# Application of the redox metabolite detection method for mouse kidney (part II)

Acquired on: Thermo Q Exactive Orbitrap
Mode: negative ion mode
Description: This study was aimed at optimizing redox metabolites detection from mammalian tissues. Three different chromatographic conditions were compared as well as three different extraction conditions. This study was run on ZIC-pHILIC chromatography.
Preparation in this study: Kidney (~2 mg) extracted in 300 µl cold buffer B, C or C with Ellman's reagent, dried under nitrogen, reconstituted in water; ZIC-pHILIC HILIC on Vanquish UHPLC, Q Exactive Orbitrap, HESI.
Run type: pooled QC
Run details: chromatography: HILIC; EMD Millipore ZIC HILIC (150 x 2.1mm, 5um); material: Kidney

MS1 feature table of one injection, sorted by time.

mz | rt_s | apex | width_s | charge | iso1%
838.565 | 128 | 1.3e5 | 9 | - | -
253.144 | 128 | 1.3e5 | 10 | - | -
398.328 | 128 | 1.2e5 | 13 | - | -
327.138 | 128 | 1.2e5 | 7 | - | -
890.559 | 128 | 1.1e5 | 15 | - | -
150.056 | 128 | 1.1e5 | 7 | - | -
259.112 | 128 | 9.6e4 | 7 | - | -
372.069 | 128 | 9.5e4 | 4 | - | -
544.351 | 128 | 9.2e4 | 7 | - | -
464.278 | 128 | 9.0e4 | 9 | - | -
518.325 | 128 | 8.9e4 | 6 | - | -
471.312 | 128 | 8.7e4 | 7 | - | -
494.325 | 129 | 2.9e5 | 14 | 1 | 30
200.129 | 129 | 7.3e5 | 10 | 1 | 10
433.236 | 129 | 4.9e5 | 16 | 1 | 21
463.283 | 129 | 2.1e5 | 13 | - | -
210.113 | 129 | 1.9e5 | 7 | - | -
290.116 | 129 | 1.6e5 | 5 | - | -
790.542 | 129 | 1.5e5 | 20 | - | -
315.175 | 129 | 1.3e5 | 7 | - | -
149.097 | 129 | 1.2e5 | 18 | - | -
333.007 | 129 | 1.2e5 | 7 | - | -
202.091 | 129 | 1.1e5 | 7 | - | -
211.134 | 129 | 1.1e5 | 9 | - | -
367.358 | 129 | 9.7e4 | 4 | - | -
167.038 | 129 | 9.6e4 | 6 | - | -
541.334 | 129 | 8.6e4 | 4 | - | -
155.108 | 131 | 3.4e5 | 15 | - | -
118.992 | 131 | 1.8e5 | 37 | - | -
343.191 | 131 | 1.4e5 | 10 | - | -
258.116 | 131 | 1.3e5 | 11 | - | -
201.113 | 131 | 1.3e5 | 13 | - | -
199.134 | 131 | 1.1e5 | 23 | - | -
221.155 | 131 | 9.0e4 | 6 | - | -
554.311 | 132 | 3.0e5 | 16 | 1 | 26
301.157 | 132 | 2.7e5 | 10 | 1 | 30
556.371 | 132 | 1.2e5 | 13 | - | -
395.257 | 132 | 1.2e5 | 13 | - | -
640.309 | 132 | 1.0e5 | 16 | - | -
198.113 | 132 | 5.0e5 | 10 | - | -
103.999 | 132 | 1.3e5 | 22 | - | -
154.995 | 132 | 1.0e5 | 7 | - | -
163.061 | 132 | 1.0e5 | 9 | - | -
369.312 | 132 | 9.5e4 | 10 | - | -
438.299 | 132 | 9.1e4 | 13 | - | -
166.023 | 132 | 8.9e4 | 16 | - | -
432.296 | 132 | 8.3e4 | 13 | - | -
233.075 | 133 | 1.2e5 | 8 | - | -
412.117 | 134 | 2.0e5 | 9 | - | -
229.144 | 134 | 1.1e5 | 10 | - | -
303.138 | 134 | 8.9e4 | 6 | - | -
169.098 | 134 | 8.7e4 | 16 | - | -
242.176 | 135 | 5.1e5 | 8 | 1 | 17
302.060 | 135 | 1.9e5 | 10 | - | -
361.202 | 135 | 1.7e5 | 9 | - | -
141.092 | 135 | 2.6e5 | 20 | - | -
277.155 | 135 | 2.4e5 | 7 | - | -
163.113 | 135 | 1.3e5 | 51 | - | -
197.996 | 135 | 9.7e4 | 6 | - | -
373.150 | 135 | 8.3e4 | 6 | - | -
346.050 | 137 | 9.6e5 | 9 | 1 | 14
185.986 | 137 | 9.1e5 | 12 | - | -
187.007 | 137 | 6.9e5 | 7 | - | -
93.035 | 137 | 3.2e5 | 111 | - | -
305.160 | 137 | 1.8e5 | 8 | - | -
207.058 | 137 | 1.6e5 | 12 | - | -
359.186 | 137 | 1.3e5 | 8 | - | -
147.017 | 137 | 1.1e5 | 18 | - | -
345.207 | 137 | 1.1e5 | 15 | - | -
274.919 | 137 | 1.1e5 | 9 | - | -
184.968 | 137 | 1.0e5 | 12 | - | -
750.550 | 137 | 1.0e5 | 10 | - | -
320.150 | 137 | 9.2e4 | 9 | - | -
236.979 | 137 | 9.1e4 | 20 | - | -
341.281 | 138 | 3.2e5 | 12 | 1 | 25
159.103 | 138 | 2.4e5 | 9 | - | -
256.155 | 138 | 2.2e5 | 10 | - | -
254.140 | 138 | 2.0e5 | 10 | 1 | 22
252.043 | 138 | 1.6e5 | 6 | - | -
102.056 | 138 | 1.3e5 | 26 | - | -
313.078 | 138 | 9.4e4 | 7 | - | -
225.008 | 138 | 8.8e4 | 7 | - | -
305.212 | 138 | 8.8e4 | 6 | - | -
173.118 | 138 | 7.9e4 | 6 | - | -
268.073 | 138 | 7.9e4 | 6 | - | -
398.101 | 139 | 6.8e5 | 8 | 1 | 17
312.054 | 139 | 2.1e5 | 8 | 1 | 8
313.119 | 139 | 1.6e5 | 9 | 1 | 7
215.020 | 140 | 7.7e5 | 7 | - | -
243.171 | 140 | 3.9e5 | 9 | 1 | 11
228.015 | 140 | 2.8e5 | 6 | - | -
246.992 | 140 | 1.7e5 | 8 | - | -
191.108 | 140 | 1.1e5 | 13 | - | -
295.898 | 140 | 9.6e4 | 4 | - | -
150.002 | 140 | 9.2e4 | 12 | - | -
873.674 | 140 | 8.5e4 | 7 | - | -
235.995 | 140 | 8.2e4 | 19 | - | -
111.045 | 140 | 7.9e4 | 6 | - | -
184.098 | 141 | 2.9e5 | 6 | - | -
228.051 | 141 | 1.6e5 | 5 | - | -
249.070 | 141 | 1.6e5 | 7 | - | -
136.040 | 141 | 1.5e5 | 13 | - | -
239.140 | 141 | 1.3e5 | 49 | - | -
268.155 | 142 | 2.1e5 | 8 | 1 | 7
257.176 | 143 | 9.5e5 | 6 | 1 | 18
145.077 | 143 | 4.3e5 | 9 | - | -
331.007 | 143 | 4.0e5 | 9 | 1 | 21
360.239 | 143 | 2.8e5 | 7 | 1 | 19
170.028 | 143 | 1.2e5 | 10 | - | -
311.080 | 143 | 1.2e5 | 6 | - | -
188.939 | 143 | 1.1e5 | 12 | - | -
199.000 | 143 | 9.4e4 | 6 | - | -
188.039 | 143 | 9.3e4 | 6 | - | -
113.097 | 143 | 8.9e4 | 13 | - | -
252.079 | 143 | 8.6e4 | 12 | - | -
415.234 | 143 | 8.2e4 | 7 | - | -
379.059 | 144 | 1.0e5 | 6 | - | -
147.020 | 144 | 8.1e5 | 10 | - | -
142.070 | 144 | 8.0e5 | 7 | - | -
251.086 | 144 | 7.8e5 | 6 | 1 | 10
207.012 | 144 | 6.6e5 | 7 | - | -
186.059 | 144 | 5.6e5 | 6 | - | -
228.124 | 144 | 5.2e5 | 7 | - | -
216.051 | 144 | 2.3e5 | 7 | - | -
149.993 | 144 | 1.8e5 | 6 | - | -
214.036 | 144 | 1.1e5 | 7 | - | -
391.604 | 144 | 1.0e5 | 7 | - | -
642.489 | 144 | 9.7e4 | 4 | - | -
363.218 | 144 | 9.2e4 | 6 | - | -
165.997 | 144 | 9.0e4 | 6 | - | -
345.119 | 144 | 8.7e4 | 4 | - | -
213.143 | 144 | 8.3e4 | 6 | - | -
239.129 | 144 | 8.1e4 | 4 | - | -
372.546 | 144 | 7.9e4 | 6 | - | -
227.165 | 145 | 2.0e5 | 6 | - | -
433.208 | 145 | 1.0e5 | 9 | - | -
236.002 | 145 | 8.0e5 | 6 | 1 | 15
129.056 | 145 | 4.1e5 | 21 | - | -
514.673 | 145 | 3.2e5 | 6 | 2 | 38
474.101 | 145 | 1.6e5 | 6 | 1 | 11
127.076 | 145 | 1.4e5 | 18 | - | -
118.041 | 145 | 1.3e5 | 7 | - | -
231.081 | 145 | 1.3e5 | 5 | - | -
148.999 | 145 | 1.3e5 | 18 | - | -
239.997 | 145 | 1.3e5 | 7 | - | -
199.097 | 145 | 1.2e5 | 25 | - | -
389.218 | 145 | 9.7e4 | 6 | - | -
238.128 | 145 | 9.6e4 | 25 | - | -
238.064 | 145 | 9.5e4 | 7 | - | -
163.062 | 145 | 9.3e4 | 12 | - | -
187.097 | 145 | 8.8e4 | 10 | - | -
398.138 | 145 | 8.7e4 | 6 | - | -
261.128 | 145 | 8.6e4 | 6 | - | -
249.171 | 145 | 8.0e4 | 13 | - | -
279.992 | 147 | 8.0e5 | 6 | 1 | 12
221.037 | 147 | 6.0e5 | 13 | 1 | 17
242.140 | 147 | 5.6e5 | 5 | 1 | 18
381.001 | 147 | 3.0e5 | 6 | 1 | 24
501.665 | 147 | 2.7e5 | 6 | 2 | 52
436.078 | 147 | 1.3e5 | 4 | - | -
351.003 | 147 | 1.1e5 | 6 | - | -
234.696 | 147 | 1.1e5 | 6 | - | -
537.664 | 147 | 1.1e5 | 7 | 2 | 95
206.082 | 147 | 8.6e5 | 6 | - | -
229.156 | 147 | 6.6e5 | 6 | 1 | 11
214.108 | 147 | 6.3e5 | 6 | - | -
525.664 | 147 | 5.8e5 | 6 | 2 | 46
515.981 | 147 | 5.7e5 | 6 | 1 | 30
255.160 | 147 | 5.4e5 | 5 | 1 | 17
193.035 | 147 | 5.4e5 | 6 | - | -
513.664 | 147 | 5.0e5 | 5 | 2 | 43
236.092 | 147 | 4.4e5 | 4 | - | -
157.087 | 147 | 4.3e5 | 9 | - | -
206.004 | 147 | 4.3e5 | 7 | - | -
178.966 | 147 | 4.2e5 | 7 | - | -
399.086 | 147 | 4.0e5 | 4 | 1 | 21
201.040 | 147 | 4.0e5 | 7 | - | -
525.161 | 147 | 3.9e5 | 4 | - | -
149.061 | 147 | 3.7e5 | 7 | - | -
344.537 | 147 | 2.9e5 | 3 | - | -
185.118 | 147 | 2.9e5 | 10 | - | -
182.046 | 147 | 2.8e5 | 7 | - | -
235.492 | 147 | 2.6e5 | 4 | - | -
161.036 | 147 | 2.6e5 | 7 | - | -
241.144 | 147 | 2.4e5 | 4 | - | -
513.160 | 147 | 2.4e5 | 4 | - | -
387.203 | 147 | 2.3e5 | 3 | - | -
419.617 | 147 | 2.2e5 | 3 | 2 | 38
152.989 | 147 | 2.1e5 | 21 | - | -
259.033 | 147 | 2.0e5 | 5 | - | -
401.218 | 147 | 1.8e5 | 7 | 1 | 12
122.036 | 147 | 1.8e5 | 16 | - | -
442.091 | 147 | 1.7e5 | 4 | - | -
381.543 | 147 | 1.7e5 | 4 | - | -
381.124 | 147 | 1.7e5 | 4 | - | -
503.981 | 147 | 1.7e5 | 6 | 1 | 12
179.065 | 147 | 1.7e5 | 10 | - | -
382.551 | 147 | 1.6e5 | 6 | - | -
487.649 | 147 | 1.6e5 | 5 | - | -
378.242 | 147 | 1.5e5 | 8 | - | -
